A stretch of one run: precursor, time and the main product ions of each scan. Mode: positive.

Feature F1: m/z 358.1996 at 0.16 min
[88.113,4%]
[98.975,3%]
[149.024,2%]
[152.063,2%]
[165.068,2%]
[167.085,2%]
[196.917,2%]
[205.087,1%]
[214.952,2%]
[228.093,2%]
[229.043,3%]
[256.964,55%]
[265.063,2%]
[274.974,3%]
[277.221,1%]
[297.991,2%]
[298.950,2%]
[313.144,5%]
[317.023,1%]
[341.093,100%]
[341.236,3%]
[358.202,20%]

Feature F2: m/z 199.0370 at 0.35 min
[55.057,3%]
[71.049,6%]
[74.096,4%]
[80.973,7%]
[83.048,5%]
[98.982,49%]
[100.074,2%]
[111.080,3%]
[115.051,2%]
[139.074,4%]
[139.999,5%]
[151.012,5%]
[153.086,5%]
[157.090,2%]
[157.099,3%]
[157.973,6%]
[158.009,8%]
[181.023,4%]
[181.085,4%]
[181.118,3%]
[182.035,3%]
[199.033,100%]

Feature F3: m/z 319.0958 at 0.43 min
[94.929,2%]
[122.924,3%]
[136.940,61%]
[138.938,90%]
[176.934,1%]
[218.943,25%]
[220.902,5%]
[220.942,48%]
[234.917,8%]
[236.915,31%]
[274.908,5%]
[319.097,100%]

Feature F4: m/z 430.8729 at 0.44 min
[136.940,81%]
[234.917,100%]
[332.895,89%]
[430.872,29%]

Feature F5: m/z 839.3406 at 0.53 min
[425.134,53%]
[451.726,1%]
[453.165,100%]
[839.336,13%]

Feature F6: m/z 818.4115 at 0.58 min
[105.071,1%]
[119.086,9%]
[135.080,3%]
[267.122,2%]
[281.136,7%]
[295.115,1%]
[387.180,28%]
[397.199,1%]
[404.207,20%]
[415.210,100%]
[432.237,57%]
[633.581,1%]
[818.411,34%]

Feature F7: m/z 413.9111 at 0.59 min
[88.110,24%]
[88.116,36%]
[100.110,15%]
[119.086,100%]
[129.053,29%]
[133.067,6%]
[134.074,35%]
[263.126,58%]
[267.121,25%]
[379.281,50%]
[397.209,51%]
[397.301,41%]

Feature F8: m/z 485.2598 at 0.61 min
[69.046,1%]
[71.063,33%]
[89.064,1%]
[124.990,1%]
[133.092,2%]
[177.110,1%]
[178.122,1%]
[185.013,1%]
[201.019,1%]
[239.144,1%]
[263.068,2%]
[283.171,2%]
[284.180,2%]
[365.149,1%]
[384.343,1%]
[425.136,8%]
[425.175,1%]
[450.358,4%]
[468.336,1%]
[468.369,2%]
[483.652,1%]
[485.264,100%]

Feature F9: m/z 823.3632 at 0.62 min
[409.161,26%]
[437.193,100%]
[453.167,3%]
[823.365,42%]

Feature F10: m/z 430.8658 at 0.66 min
[83.051,1%]
[105.069,4%]
[107.089,2%]
[119.085,9%]
[120.087,3%]
[129.053,3%]
[133.065,100%]
[135.080,3%]
[136.083,1%]
[147.068,1%]
[151.074,4%]
[263.125,1%]
[279.124,24%]
[280.124,3%]
[281.139,3%]
[297.133,82%]
[329.001,2%]
[413.189,2%]
[413.208,1%]
[414.182,2%]
[414.200,8%]
[415.211,19%]

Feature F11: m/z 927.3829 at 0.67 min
[453.163,11%]
[454.169,1%]
[455.168,2%]
[512.119,1%]
[513.117,3%]
[513.178,100%]
[867.357,22%]
[927.377,72%]

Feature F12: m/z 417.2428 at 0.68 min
[91.056,2%]
[107.086,2%]
[108.091,2%]
[117.070,2%]
[118.074,1%]
[119.086,100%]
[120.089,68%]
[121.093,19%]
[129.055,1%]
[133.065,2%]
[134.069,2%]
[135.080,11%]
[136.084,8%]
[137.087,3%]
[281.135,1%]
[282.140,3%]
[283.143,4%]
[296.119,2%]
[297.124,2%]
[399.208,3%]

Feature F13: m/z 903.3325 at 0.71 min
[453.160,9%]
[487.586,1%]
[489.133,61%]
[603.532,1%]
[604.538,1%]
[867.361,20%]
[903.337,100%]

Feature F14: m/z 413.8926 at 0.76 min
[85.033,5%]
[107.089,6%]
[111.044,9%]
[119.086,87%]
[129.056,7%]
[133.066,30%]
[134.067,11%]
[135.082,17%]
[157.099,3%]
[207.101,8%]
[261.113,7%]
[263.126,87%]
[264.133,8%]
[279.117,3%]
[279.130,12%]
[280.133,7%]
[313.121,4%]
[369.175,8%]
[396.189,7%]
[396.303,5%]
[397.200,100%]
[397.233,4%]

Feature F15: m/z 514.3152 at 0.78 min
[83.086,1%]
[89.062,1%]
[100.113,17%]
[119.086,7%]
[133.085,1%]
[135.081,2%]
[185.012,1%]
[215.039,1%]
[233.048,1%]
[234.051,1%]
[281.141,2%]
[290.077,1%]
[319.086,1%]
[320.087,2%]
[371.227,3%]
[379.104,2%]
[380.108,3%]
[415.210,19%]
[453.164,2%]
[454.161,21%]
[497.363,3%]
[514.314,100%]

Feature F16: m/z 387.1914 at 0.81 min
[71.051,1%]
[83.051,3%]
[105.071,2%]
[133.062,1%]
[173.132,1%]
[175.016,31%]
[176.022,1%]
[201.127,1%]
[227.043,2%]
[231.078,5%]
[257.055,1%]
[258.059,1%]
[275.066,8%]
[313.121,6%]
[314.123,19%]
[327.084,2%]
[331.130,85%]
[369.187,2%]
[370.183,39%]
[387.194,100%]

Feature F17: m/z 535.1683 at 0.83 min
[437.196,8%]
[453.164,100%]
[475.147,18%]
[535.165,44%]

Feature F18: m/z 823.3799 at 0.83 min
[408.185,1%]
[409.171,28%]
[437.193,100%]
[438.199,2%]
[439.200,2%]
[453.167,3%]
[454.172,1%]
[455.166,3%]
[823.376,71%]

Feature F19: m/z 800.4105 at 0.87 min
[119.086,7%]
[135.080,1%]
[281.138,4%]
[313.122,8%]
[369.181,41%]
[385.205,1%]
[386.210,27%]
[397.206,3%]
[414.221,1%]
[415.209,100%]
[432.237,30%]
[437.193,1%]
[783.376,2%]
[800.416,37%]

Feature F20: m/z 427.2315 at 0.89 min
[59.063,20%]
[89.065,1%]
[119.086,4%]
[131.085,1%]
[159.081,1%]
[283.173,1%]
[284.178,1%]
[344.976,1%]
[344.994,1%]
[382.227,1%]
[410.319,4%]
[427.232,100%]

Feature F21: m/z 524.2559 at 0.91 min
[331.129,10%]
[377.091,4%]
[387.192,7%]
[395.101,16%]
[433.154,7%]
[451.164,100%]
[507.226,8%]
[524.255,27%]

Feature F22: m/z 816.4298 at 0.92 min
[119.085,10%]
[133.065,8%]
[235.131,2%]
[251.126,38%]
[281.137,7%]
[374.315,2%]
[385.200,37%]
[397.194,3%]
[402.226,32%]
[415.212,100%]
[419.180,3%]
[420.184,8%]
[420.313,2%]
[432.238,32%]
[439.247,7%]
[457.252,2%]
[474.284,10%]
[631.564,12%]
[631.593,4%]
[662.590,2%]
[756.112,3%]
[816.436,34%]

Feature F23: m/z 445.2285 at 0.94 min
[59.063,66%]
[102.128,15%]
[119.084,33%]
[120.090,20%]
[133.074,6%]
[135.075,5%]
[202.962,22%]
[220.971,42%]
[251.122,5%]
[254.182,5%]
[316.215,5%]
[333.093,31%]
[341.003,12%]
[343.143,5%]
[344.144,5%]
[385.162,4%]
[400.186,9%]
[400.208,10%]
[410.198,7%]
[426.848,14%]
[428.217,100%]
[428.276,8%]

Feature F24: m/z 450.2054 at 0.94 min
[57.037,1%]
[69.035,1%]
[91.056,1%]
[107.086,1%]
[119.085,38%]
[135.082,5%]
[165.034,2%]
[175.026,1%]
[299.100,4%]
[309.242,6%]
[338.025,1%]
[349.090,3%]
[349.103,4%]
[394.078,2%]
[405.161,8%]
[409.167,1%]
[432.239,1%]
[433.175,100%]

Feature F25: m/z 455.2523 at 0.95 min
[59.063,33%]
[414.272,1%]
[419.190,1%]
[453.714,1%]
[455.253,100%]

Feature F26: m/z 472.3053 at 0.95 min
[59.061,3%]
[74.098,7%]
[88.074,2%]
[88.113,45%]
[119.084,13%]
[133.066,1%]
[133.071,1%]
[153.093,3%]
[194.119,1%]
[251.136,3%]
[283.287,4%]
[303.166,5%]
[321.161,3%]
[329.205,3%]
[405.323,2%]
[419.360,2%]
[427.208,15%]
[437.226,5%]
[437.354,4%]
[454.248,2%]
[455.344,2%]
[472.303,100%]

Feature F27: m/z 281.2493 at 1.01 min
[69.071,3%]
[83.086,3%]
[95.085,4%]
[105.069,3%]
[107.084,4%]
[122.030,3%]
[123.031,4%]
[133.065,19%]
[135.079,8%]
[147.122,3%]
[149.023,45%]
[150.026,76%]
[151.028,100%]
[165.130,4%]
[193.158,4%]
[205.083,4%]
[206.092,5%]
[207.090,13%]
[245.225,6%]
[263.234,4%]
[263.245,4%]
[281.253,33%]

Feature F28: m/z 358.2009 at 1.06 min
[59.063,6%]
[91.055,8%]
[119.082,3%]
[149.024,12%]
[173.133,5%]
[205.084,9%]
[253.143,3%]
[256.962,27%]
[277.201,2%]
[281.207,2%]
[281.244,3%]
[285.112,3%]
[298.952,3%]
[309.209,2%]
[313.145,28%]
[323.242,2%]
[323.280,5%]
[341.095,50%]
[341.232,3%]
[341.267,6%]
[341.323,3%]
[358.205,100%]

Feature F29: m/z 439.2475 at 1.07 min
[69.037,3%]
[83.049,3%]
[85.028,2%]
[111.042,9%]
[119.085,100%]
[133.062,8%]
[177.091,3%]
[211.109,1%]
[214.959,1%]
[229.124,4%]
[261.110,46%]
[263.124,4%]
[291.124,2%]
[305.122,2%]
[305.171,11%]
[316.892,2%]
[318.956,4%]
[319.149,6%]
[338.196,2%]
[338.211,2%]
[379.139,5%]
[439.246,84%]

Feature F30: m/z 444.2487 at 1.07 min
[59.063,7%]
[102.125,5%]
[119.083,49%]
[132.135,7%]
[133.064,7%]
[133.098,3%]
[135.079,3%]
[136.096,3%]
[175.063,5%]
[185.116,11%]
[264.131,7%]
[264.276,6%]
[265.142,12%]
[343.134,11%]
[363.242,5%]
[383.984,4%]
[385.241,56%]
[395.175,11%]
[399.210,30%]
[399.242,14%]
[403.207,3%]
[427.209,100%]

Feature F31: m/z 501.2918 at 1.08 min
[59.063,16%]
[87.093,1%]
[103.130,1%]
[119.084,10%]
[133.062,3%]
[133.092,1%]
[223.098,1%]
[279.122,2%]
[297.133,3%]
[343.229,4%]
[374.956,2%]
[415.195,2%]
[415.214,11%]
[419.178,14%]
[419.199,4%]
[441.276,1%]
[456.307,4%]
[483.113,1%]
[483.274,5%]
[483.352,1%]
[484.242,3%]
[501.289,100%]

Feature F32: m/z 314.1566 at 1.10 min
[91.055,92%]
[92.057,48%]
[119.087,3%]
[123.081,2%]
[123.123,2%]
[133.062,3%]
[149.023,100%]
[150.026,77%]
[205.083,21%]
[206.088,38%]
[240.065,3%]
[240.079,7%]
[243.198,3%]
[261.216,4%]
[261.230,3%]
[279.182,3%]
[279.234,25%]
[296.258,2%]
[297.158,6%]
[297.240,32%]
[297.270,2%]
[297.284,2%]

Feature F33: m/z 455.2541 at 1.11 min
[59.063,32%]
[119.083,1%]
[283.280,2%]
[314.239,2%]
[335.150,1%]
[337.202,2%]
[395.170,1%]
[395.214,1%]
[397.165,1%]
[414.264,1%]
[438.352,1%]
[453.720,1%]
[455.251,100%]

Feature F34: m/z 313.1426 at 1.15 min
[65.041,2%]
[91.055,72%]
[121.028,2%]
[149.023,100%]
[205.085,30%]
[239.072,5%]
[281.186,1%]
[281.222,1%]
[295.222,2%]
[296.245,2%]
[313.143,48%]

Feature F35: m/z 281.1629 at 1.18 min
[57.071,3%]
[81.070,2%]
[95.085,3%]
[107.086,2%]
[109.099,2%]
[122.028,3%]
[123.034,4%]
[135.081,5%]
[149.022,51%]
[150.026,77%]
[151.028,100%]
[158.998,3%]
[205.085,2%]
[206.089,9%]
[207.089,15%]
[235.240,3%]
[239.154,2%]
[245.222,4%]
[254.949,2%]
[263.209,2%]
[263.241,10%]
[281.163,24%]

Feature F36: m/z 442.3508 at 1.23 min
[85.030,3%]
[119.086,3%]
[133.063,1%]
[135.080,1%]
[145.050,1%]
[207.101,1%]
[233.123,1%]
[239.237,1%]
[263.125,4%]
[263.231,1%]
[397.202,16%]
[425.340,1%]
[442.351,100%]

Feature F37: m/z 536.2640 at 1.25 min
[105.071,13%]
[111.047,3%]
[133.065,9%]
[147.068,2%]
[164.956,2%]
[258.164,3%]
[279.117,15%]
[281.059,6%]
[337.029,11%]
[341.010,2%]
[393.086,25%]
[399.183,14%]
[415.041,3%]
[418.092,13%]
[434.115,4%]
[434.139,6%]
[449.154,19%]
[476.218,4%]
[518.417,2%]
[519.160,2%]
[519.235,100%]
[536.261,73%]

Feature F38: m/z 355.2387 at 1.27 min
[55.057,2%]
[57.070,2%]
[58.889,2%]
[59.062,76%]
[119.088,3%]
[124.114,2%]
[149.015,4%]
[149.027,9%]
[175.011,3%]
[199.069,2%]
[205.094,5%]
[231.078,5%]
[255.140,4%]
[279.153,2%]
[295.180,3%]
[295.196,4%]
[295.222,4%]
[299.146,12%]
[338.191,7%]
[338.232,13%]
[338.287,3%]
[355.237,100%]

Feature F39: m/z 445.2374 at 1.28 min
[59.062,13%]
[59.084,1%]
[119.090,1%]
[120.080,1%]
[120.088,1%]
[301.138,3%]
[315.190,2%]
[316.192,1%]
[363.224,1%]
[384.933,1%]
[400.234,2%]
[400.249,3%]
[427.201,2%]
[428.243,2%]
[428.300,4%]
[445.237,100%]

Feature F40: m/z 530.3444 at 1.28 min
[59.062,2%]
[88.076,1%]
[88.112,30%]
[119.084,1%]
[132.137,1%]
[203.185,1%]
[231.095,1%]
[249.104,2%]
[327.216,1%]
[339.304,2%]
[389.265,14%]
[389.303,1%]
[413.194,2%]
[413.216,1%]
[415.201,2%]
[415.231,1%]
[470.140,1%]
[470.162,1%]
[495.317,1%]
[513.380,1%]
[530.338,100%]

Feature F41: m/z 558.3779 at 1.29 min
[59.066,1%]
[88.114,17%]
[104.105,1%]
[116.144,1%]
[119.084,2%]
[143.117,3%]
[144.108,1%]
[144.117,3%]
[162.955,2%]
[257.135,2%]
[319.189,1%]
[407.226,2%]
[437.157,1%]
[498.226,17%]
[499.193,5%]
[499.221,20%]
[523.483,1%]
[558.378,100%]

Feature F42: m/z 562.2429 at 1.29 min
[119.079,2%]
[321.207,2%]
[396.094,2%]
[396.121,3%]
[399.281,3%]
[419.166,3%]
[451.172,1%]
[452.162,6%]
[452.180,2%]
[457.200,40%]
[465.371,3%]
[475.211,11%]
[475.244,3%]
[504.282,2%]
[532.242,7%]
[545.237,3%]
[545.267,6%]
[562.247,100%]

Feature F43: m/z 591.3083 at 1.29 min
[59.062,4%]
[137.071,1%]
[165.091,1%]
[247.202,1%]
[313.238,1%]
[408.251,1%]
[408.274,2%]
[415.224,1%]
[449.145,2%]
[470.170,2%]
[500.266,1%]
[531.175,1%]
[531.233,2%]
[531.273,1%]
[532.251,12%]
[574.223,5%]
[574.360,1%]
[574.391,4%]
[574.412,2%]
[574.443,1%]
[589.515,1%]
[591.311,100%]

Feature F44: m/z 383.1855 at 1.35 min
[59.061,4%]
[81.069,4%]
[104.995,3%]
[105.074,2%]
[119.084,4%]
[123.079,2%]
[133.064,22%]
[133.094,3%]
[151.075,3%]
[157.100,3%]
[159.129,2%]
[173.124,4%]
[191.179,2%]
[231.101,11%]
[233.120,5%]
[249.113,14%]
[279.276,2%]
[301.139,100%]
[323.003,8%]
[337.309,3%]
[339.002,4%]
[365.321,5%]

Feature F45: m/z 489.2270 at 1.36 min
[59.062,20%]
[119.086,3%]
[120.089,2%]
[133.066,4%]
[134.064,2%]
[135.082,1%]
[136.082,2%]
[177.125,1%]
[231.104,1%]
[249.110,6%]
[250.115,6%]
[296.145,1%]
[309.175,2%]
[310.176,2%]
[375.107,1%]
[392.342,1%]
[415.217,1%]
[416.210,3%]
[416.227,5%]
[472.271,11%]
[472.313,1%]
[489.226,100%]

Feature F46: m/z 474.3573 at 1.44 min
[59.062,18%]
[60.064,2%]
[85.027,2%]
[107.087,1%]
[119.084,4%]
[133.066,2%]
[135.079,2%]
[177.125,1%]
[263.124,2%]
[281.129,1%]
[415.207,4%]
[417.095,1%]
[433.110,2%]
[433.124,2%]
[439.241,2%]
[439.258,1%]
[439.320,2%]
[457.251,3%]
[472.752,1%]
[472.809,1%]
[472.855,1%]
[474.354,100%]

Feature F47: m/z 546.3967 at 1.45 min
[89.061,8%]
[133.087,12%]
[165.089,6%]
[167.983,5%]
[184.073,71%]
[247.209,15%]
[291.232,30%]
[335.267,4%]
[339.294,5%]
[343.194,6%]
[403.229,22%]
[407.193,5%]
[425.152,8%]
[426.161,6%]
[449.397,6%]
[459.246,21%]
[485.200,17%]
[487.240,12%]
[528.319,7%]
[529.278,7%]
[529.372,100%]
[544.670,7%]

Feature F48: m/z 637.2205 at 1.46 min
[59.062,6%]
[266.977,2%]
[342.095,2%]
[349.166,3%]
[359.124,1%]
[359.160,1%]
[359.247,1%]
[507.248,1%]
[517.353,17%]
[535.132,1%]
[535.374,3%]
[577.243,1%]
[577.364,6%]
[577.392,3%]
[579.169,1%]
[593.368,2%]
[619.447,1%]
[620.419,3%]
[637.219,100%]

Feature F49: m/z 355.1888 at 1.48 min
[59.063,17%]
[119.086,17%]
[123.121,4%]
[133.064,16%]
[149.020,7%]
[155.091,3%]
[159.114,36%]
[165.071,6%]
[179.142,4%]
[187.117,7%]
[188.118,5%]
[190.909,4%]
[194.086,5%]
[205.123,6%]
[221.113,18%]
[273.182,100%]
[279.150,6%]
[291.240,6%]
[337.195,5%]
[337.251,5%]
[337.283,21%]
[355.191,54%]

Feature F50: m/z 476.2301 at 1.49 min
[59.066,4%]
[88.113,4%]
[89.055,2%]
[164.011,6%]
[215.143,3%]
[231.117,3%]
[248.046,4%]
[313.279,9%]
[319.057,3%]
[371.220,3%]
[375.115,9%]
[417.162,3%]
[427.305,4%]
[431.171,100%]
[433.230,12%]
[435.147,5%]
[441.311,9%]
[441.333,5%]
[459.223,4%]
[459.271,9%]
[459.298,7%]
[459.320,8%]

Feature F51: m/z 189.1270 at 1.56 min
[77.040,5%]
[79.055,7%]
[88.112,2%]
[103.053,4%]
[105.070,23%]
[119.085,3%]
[119.094,2%]
[128.060,3%]
[129.114,2%]
[133.063,92%]
[141.067,2%]
[145.094,3%]
[160.097,2%]
[172.099,1%]
[189.126,100%]

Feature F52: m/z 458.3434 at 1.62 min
[71.088,2%]
[88.115,2%]
[89.059,2%]
[119.082,5%]
[121.063,7%]
[133.086,6%]
[147.081,4%]
[165.091,7%]
[209.121,3%]
[247.204,5%]
[291.235,3%]
[300.208,2%]
[315.179,38%]
[361.327,2%]
[400.342,65%]
[423.303,3%]
[441.199,3%]
[441.234,3%]
[441.322,56%]
[441.347,7%]
[456.807,3%]
[458.344,100%]

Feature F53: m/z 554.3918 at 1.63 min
[104.107,2%]
[184.071,10%]
[413.302,2%]
[478.327,4%]
[496.338,100%]
[554.391,18%]

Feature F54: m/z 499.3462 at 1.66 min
[104.108,2%]
[105.111,2%]
[184.073,6%]
[185.077,4%]
[186.075,5%]
[187.011,1%]
[187.076,1%]
[250.986,6%]
[373.969,1%]
[393.181,2%]
[438.216,1%]
[455.711,1%]
[457.152,35%]
[457.201,1%]
[481.331,5%]
[482.259,2%]
[496.344,1%]
[499.345,100%]

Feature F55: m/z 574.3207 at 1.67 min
[119.086,31%]
[121.028,2%]
[133.062,3%]
[149.023,32%]
[171.050,3%]
[184.074,5%]
[205.085,31%]
[253.123,2%]
[271.129,6%]
[275.148,4%]
[279.158,82%]
[287.126,2%]
[289.149,11%]
[296.184,7%]
[403.203,3%]
[419.187,2%]
[421.201,23%]
[423.219,26%]
[513.194,7%]
[539.290,9%]
[557.288,100%]
[574.318,100%]

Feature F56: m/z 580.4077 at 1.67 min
[184.073,35%]
[301.141,9%]
[302.145,9%]
[497.104,1%]
[504.345,3%]
[518.261,1%]
[520.250,3%]
[522.355,100%]
[531.269,3%]
[531.289,2%]
[539.142,1%]
[550.157,1%]
[580.406,20%]

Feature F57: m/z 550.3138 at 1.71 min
[59.063,4%]
[59.071,1%]
[60.062,1%]
[74.099,2%]
[119.084,33%]
[131.086,1%]
[133.064,7%]
[135.078,5%]
[175.061,4%]
[184.071,8%]
[235.147,6%]
[237.162,29%]
[279.123,6%]
[297.127,6%]
[309.135,9%]
[399.220,7%]
[413.182,4%]
[413.197,5%]
[435.170,6%]
[436.182,2%]
[507.251,3%]
[533.285,100%]

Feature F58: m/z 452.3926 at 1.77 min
[88.111,8%]
[89.057,19%]
[133.085,11%]
[177.111,19%]
[183.034,22%]
[228.999,14%]
[229.007,12%]
[239.149,100%]
[262.963,12%]
[280.250,12%]
[283.177,9%]
[291.202,12%]
[357.328,10%]
[399.341,11%]
[407.341,22%]
[417.326,11%]
[417.346,80%]
[434.305,11%]
[435.154,26%]
[435.169,33%]
[435.194,35%]
[435.295,7%]

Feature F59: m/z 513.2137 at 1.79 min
[89.061,2%]
[133.086,2%]
[250.985,10%]
[327.202,5%]
[328.206,3%]
[393.181,2%]
[457.151,100%]
[496.397,6%]
[513.212,59%]

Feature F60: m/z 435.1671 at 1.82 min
[82.991,1%]
[83.051,1%]
[117.011,5%]
[129.009,1%]
[135.018,1%]
[147.021,4%]
[151.112,1%]
[159.020,1%]
[165.031,12%]
[183.041,18%]
[210.997,1%]
[215.091,1%]
[229.003,41%]
[353.202,1%]
[361.104,1%]
[377.130,1%]
[379.105,9%]
[417.153,2%]
[417.192,1%]
[417.338,1%]
[418.233,2%]
[435.166,100%]

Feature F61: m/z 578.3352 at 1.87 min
[88.113,21%]
[174.946,1%]
[192.958,2%]
[211.200,1%]
[252.271,2%]
[282.279,26%]
[300.289,20%]
[321.209,2%]
[435.158,2%]
[435.175,5%]
[444.228,2%]
[449.160,1%]
[455.755,2%]
[457.202,86%]
[475.225,2%]
[491.229,2%]
[517.165,1%]
[518.255,94%]
[520.327,1%]
[520.353,1%]
[533.295,1%]
[578.334,100%]

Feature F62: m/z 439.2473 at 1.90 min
[107.087,3%]
[119.083,3%]
[129.056,2%]
[133.067,3%]
[135.082,7%]
[157.104,2%]
[159.117,3%]
[161.131,5%]
[177.131,2%]
[199.110,3%]
[207.098,7%]
[263.123,4%]
[263.134,3%]
[266.284,2%]
[267.289,4%]
[305.172,4%]
[319.195,33%]
[379.215,8%]
[404.324,3%]
[421.290,3%]
[422.357,4%]
[439.247,100%]

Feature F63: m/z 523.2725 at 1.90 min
[59.063,5%]
[86.097,3%]
[104.107,21%]
[105.110,6%]
[124.998,5%]
[184.072,100%]
[185.076,25%]
[258.110,3%]
[340.290,5%]
[446.272,3%]
[504.347,3%]
[505.346,60%]
[521.697,7%]

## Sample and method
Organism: Mus musculus
Strain: C57BL/6
Material: sciatic nerve
Treatment: high-fat diet plus streptozotocin
Time: 24 weeks of age
Data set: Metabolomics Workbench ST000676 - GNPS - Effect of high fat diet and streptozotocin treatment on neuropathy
